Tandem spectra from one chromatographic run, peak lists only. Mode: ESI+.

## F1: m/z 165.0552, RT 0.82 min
m/z (Th)	Relative intensity
120.0812	100
103.0539	83
104.0574	15
121.0836	9
102.0452	6
119.0498	5
107.0467	4
119.0756	4
122.0616	4

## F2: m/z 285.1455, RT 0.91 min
m/z (Th)	Relative intensity
241.0831	100
197.0924	63
285.1450	45
153.0409	32
226.1309	28
152.0566	26
239.1086	25
136.0361	24
136.0639	24
151.0838	23
136.0794	22
198.0913	16
160.0428	16
242.0918	16
136.0157	15
154.0511	15
125.0840	15
110.0395	15

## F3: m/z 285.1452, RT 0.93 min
m/z (Th)	Relative intensity
197.0914	100
285.1469	59
136.0393	55
241.0831	55
226.1346	45
152.0588	36
208.0599	30
138.0565	29
177.1050	29
153.0427	25
198.0967	23
128.0518	22
188.0674	22
124.0388	22
239.1051	21
181.0956	21
146.0613	20
149.0740	19

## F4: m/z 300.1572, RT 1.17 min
m/z (Th)	Relative intensity
186.0908	100
221.0591	67
185.0836	45
108.0692	31
204.0343	20
219.0446	15
223.0551	15
187.0944	13
169.0631	11
134.0718	9
107.0603	8
159.0808	8
178.0880	8
170.0688	8
222.0680	7
153.1009	7
130.0613	6
300.1568	6

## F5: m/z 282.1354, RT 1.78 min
m/z (Th)	Relative intensity
165.0556	100
123.0447	48
152.0602	41
123.0694	30
166.0596	26
110.0725	26
135.0302	23
137.0577	22
160.0746	22
129.1028	22
136.0460	21
231.1121	19
178.0498	18
169.0943	18
101.0604	18
164.0329	17
183.1140	17
202.0622	17

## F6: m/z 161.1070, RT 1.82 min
m/z (Th)	Relative intensity
144.0823	100
143.0741	60
117.0598	31
145.0820	30
115.0570	25
155.0605	21
127.0550	15
132.0830	11
131.0638	11
129.0592	10
141.8450	10
144.0451	10
65.0874	10
128.0623	10
142.0629	10
106.0301	9
118.0741	9
142.0818	9

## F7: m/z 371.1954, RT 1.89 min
m/z (Th)	Relative intensity
371.1949	100
129.1017	27
162.0929	24
161.0780	21
136.0392	18
187.1099	17
126.0962	14
140.1173	13
248.0750	13
312.1079	13
322.2213	13
139.1203	13
134.0273	13
136.0752	13
164.0865	13
228.1513	13
127.0456	12
195.0618	12

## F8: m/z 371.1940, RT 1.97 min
m/z (Th)	Relative intensity
371.1952	100
181.0516	19
129.1029	19
156.1042	18
252.1268	17
136.0749	17
130.0864	16
224.1755	15
197.1674	14
194.0537	14
242.1157	14
179.0645	14
153.0668	13
229.1581	13
114.0058	12
320.9807	12
155.0455	12
317.1638	12

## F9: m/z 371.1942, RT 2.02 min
m/z (Th)	Relative intensity
371.1965	100
187.1080	32
156.1038	17
106.0649	17
144.0815	17
153.0744	13
236.1375	13
229.1674	12
255.1131	12
210.0717	12
138.0241	12
195.0373	11
201.1593	11
253.1097	11
129.1073	11
188.9842	11
290.1397	11
210.0486	11

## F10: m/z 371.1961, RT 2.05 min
m/z (Th)	Relative intensity
371.1962	100
136.0752	19
192.0781	16
143.1193	16
181.0600	16
353.1896	13
369.2062	12
181.0840	11
246.1880	11
179.0090	11
199.1863	11
266.1260	11
112.0744	11
206.0920	11
343.2233	11
120.0840	11
322.9680	11
327.1223	11

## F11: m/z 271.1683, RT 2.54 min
m/z (Th)	Relative intensity
271.1686	100
170.0566	22
120.0811	21
144.1071	21
110.0716	19
171.1136	18
224.1407	16
136.0745	15
215.0906	15
92.0512	15
146.0660	15
154.0938	14
94.0665	14
117.0466	14
161.0510	14
112.0742	13
112.1168	13
135.0932	13

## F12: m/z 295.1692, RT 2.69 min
m/z (Th)	Relative intensity
136.0759	100
295.1659	40
195.1131	36
147.0476	28
119.0504	24
133.0731	22
164.1078	14
129.1034	13
120.0790	13
120.0521	13
110.0679	12
103.0552	12
197.0625	11
293.2406	11
163.0476	11
193.0924	10
137.0829	10
248.1421	10

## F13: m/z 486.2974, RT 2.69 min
m/z (Th)	Relative intensity
187.1085	100
274.1431	39
185.0935	34
185.1656	28
213.1623	28
157.0977	21
256.1354	19
275.1525	14
300.1953	14
257.1348	13
188.1135	13
297.2058	13
251.1398	11
173.0784	11
110.0733	11
167.0865	11
229.1654	10
245.0860	10

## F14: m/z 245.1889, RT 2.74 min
m/z (Th)	Relative intensity
197.0748	100
215.0811	22
170.0618	20
130.0733	19
129.1044	18
105.0737	16
216.0820	16
216.1023	16
172.0508	15
152.0559	15
121.0678	13
117.0446	12
153.0590	12
157.0962	11
171.0648	11
142.0993	11
156.0813	11
167.0864	11

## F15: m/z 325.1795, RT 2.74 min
m/z (Th)	Relative intensity
207.1167	100
325.1807	58
192.1053	18
210.1189	16
207.1453	12
241.1265	12
225.1257	12
139.0518	11
190.0799	11
120.0836	11
107.0610	10
136.0780	10
156.0757	9
265.1349	8
189.1071	8
204.0067	8
177.1093	8
167.0795	8

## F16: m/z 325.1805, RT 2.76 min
m/z (Th)	Relative intensity
207.1168	100
325.1809	70
189.1039	19
107.0621	16
110.0723	12
190.1085	12
208.1200	12
136.0769	10
120.0824	10
225.1260	10
146.0622	8
245.0916	8
137.0722	7
145.0757	7
265.1638	7
173.0706	7
216.1226	7
255.1333	7

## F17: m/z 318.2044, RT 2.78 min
m/z (Th)	Relative intensity
159.1151	100
173.1301	45
129.1035	33
160.1202	26
143.1178	24
120.0812	23
128.1072	17
114.0928	16
316.1281	16
219.1213	14
136.0773	14
175.1180	13
207.1147	13
218.1818	13
238.0608	13
255.1422	13
303.1811	13
96.0921	12

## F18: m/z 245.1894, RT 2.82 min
m/z (Th)	Relative intensity
197.0742	100
170.0618	40
198.0760	32
144.0871	16
180.0637	14
187.1027	13
107.0469	12
215.0861	12
216.0876	11
182.0332	10
161.0564	10
147.1309	9
110.0722	9
152.0711	9
171.0671	9
196.1346	9
186.0909	9
116.0640	9

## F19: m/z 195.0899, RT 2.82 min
m/z (Th)	Relative intensity
136.0413	100
138.0661	75
108.0468	50
195.0884	38
178.0538	19
110.0690	17
136.0981	16
177.0367	15
135.0427	14
147.0466	14
109.0299	12
105.0730	12
135.0981	11
125.0590	11
137.0409	11
150.0921	10
156.0358	10
139.0708	10

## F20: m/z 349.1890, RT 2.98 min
m/z (Th)	Relative intensity
349.1870	100
237.1425	25
110.0725	17
173.1323	16
136.0763	15
157.1042	14
225.0712	11
129.1047	11
220.1134	11
331.1296	10
236.1116	10
129.0713	10
197.0688	9
166.0595	9
143.1250	9
205.0663	9
239.1079	9
251.1507	9

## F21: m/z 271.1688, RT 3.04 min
m/z (Th)	Relative intensity
271.1709	100
129.1037	49
136.0776	42
171.1161	37
183.0782	34
173.1057	31
120.0840	30
160.0793	29
212.0716	26
253.1537	26
149.1092	26
180.1047	25
214.1131	24
170.0596	23
138.0671	22
128.9570	21
94.0668	21
110.0700	20

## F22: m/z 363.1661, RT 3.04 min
m/z (Th)	Relative intensity
363.1675	100
120.0804	44
163.0402	43
255.0695	36
305.1573	29
136.0733	29
265.0536	28
253.0988	27
147.0451	26
304.1359	23
137.0252	22
233.0437	21
266.0565	20
110.0729	19
306.1614	19
196.0764	18
135.0428	18
189.0648	17

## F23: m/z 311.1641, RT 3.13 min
m/z (Th)	Relative intensity
311.1651	100
211.1104	57
193.1015	51
133.0617	36
129.1035	33
185.1053	27
96.0471	27
152.0748	27
110.0734	26
309.1887	26
293.1603	24
177.0901	24
253.0898	24
175.0881	23
123.0513	23
209.1311	22
116.0563	22
159.1064	22

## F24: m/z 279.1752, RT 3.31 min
m/z (Th)	Relative intensity
120.0823	100
103.0565	18
121.0828	11
130.0702	9
149.1098	9
138.0954	7
233.1016	7
149.0229	7
218.1112	7
163.1271	7
183.1139	6
127.0367	6
189.0998	6
195.0677	6
165.1032	6
145.0867	6
263.0749	6
162.0877	5

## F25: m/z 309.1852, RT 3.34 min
m/z (Th)	Relative intensity
309.1855	100
209.1319	92
120.0829	67
110.0736	39
193.0999	34
156.0787	33
129.1016	30
137.0643	30
165.0572	23
177.0566	21
147.0479	20
103.0517	18
134.0632	17
293.1497	17
139.0430	16
190.0819	16
255.1560	16
191.0394	16

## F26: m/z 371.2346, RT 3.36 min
m/z (Th)	Relative intensity
196.1467	100
156.0778	60
133.0888	46
177.1149	46
214.1078	42
176.1118	40
138.0559	36
129.1053	35
129.0682	33
171.1151	32
223.0646	32
146.0686	31
169.1405	31
141.0734	30
158.0931	29
183.1136	29
214.1582	29
147.0448	28

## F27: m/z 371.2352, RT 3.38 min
m/z (Th)	Relative intensity
133.0882	100
197.1344	30
196.1471	29
129.1039	20
214.1084	20
173.0925	17
177.1138	16
120.0849	16
118.0646	15
239.1509	15
167.0841	14
371.2406	14
221.1462	13
240.1400	13
267.0655	12
257.1254	12
101.0638	12
173.0596	12

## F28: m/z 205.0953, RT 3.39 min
m/z (Th)	Relative intensity
100.9925	100
161.0693	63
189.0467	62
163.0273	47
139.0538	46
145.0206	42
98.9771	29
183.0849	28
148.0589	27
205.0937	24
147.0506	22
180.1215	20
162.0836	19
188.9889	19
134.0633	18
159.1055	18
164.0578	18
152.0595	17

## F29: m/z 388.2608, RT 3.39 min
m/z (Th)	Relative intensity
133.0883	100
129.1016	31
205.0951	27
136.0782	23
148.0420	22
371.2299	21
173.1312	20
172.0802	20
128.0718	19
340.1203	19
120.0833	18
222.0759	18
185.0620	18
258.0825	17
247.1207	17
159.0848	16
180.1075	15
177.1148	15

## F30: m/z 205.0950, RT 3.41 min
m/z (Th)	Relative intensity
145.0218	100
161.0665	92
163.0305	50
189.0476	44
139.0533	36
100.9932	29
183.0811	28
120.0813	19
143.0041	18
113.0385	18
126.0469	17
190.0493	15
127.0143	14
164.0324	13
175.0334	12
161.0136	11
174.1010	11
149.0150	11

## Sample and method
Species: Homo sapiens
Mass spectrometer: maXis
Study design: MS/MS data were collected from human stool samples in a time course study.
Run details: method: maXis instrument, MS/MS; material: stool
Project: Human Stool Study from Human Stool
Keywords: Human, Time Course, Stool
Repository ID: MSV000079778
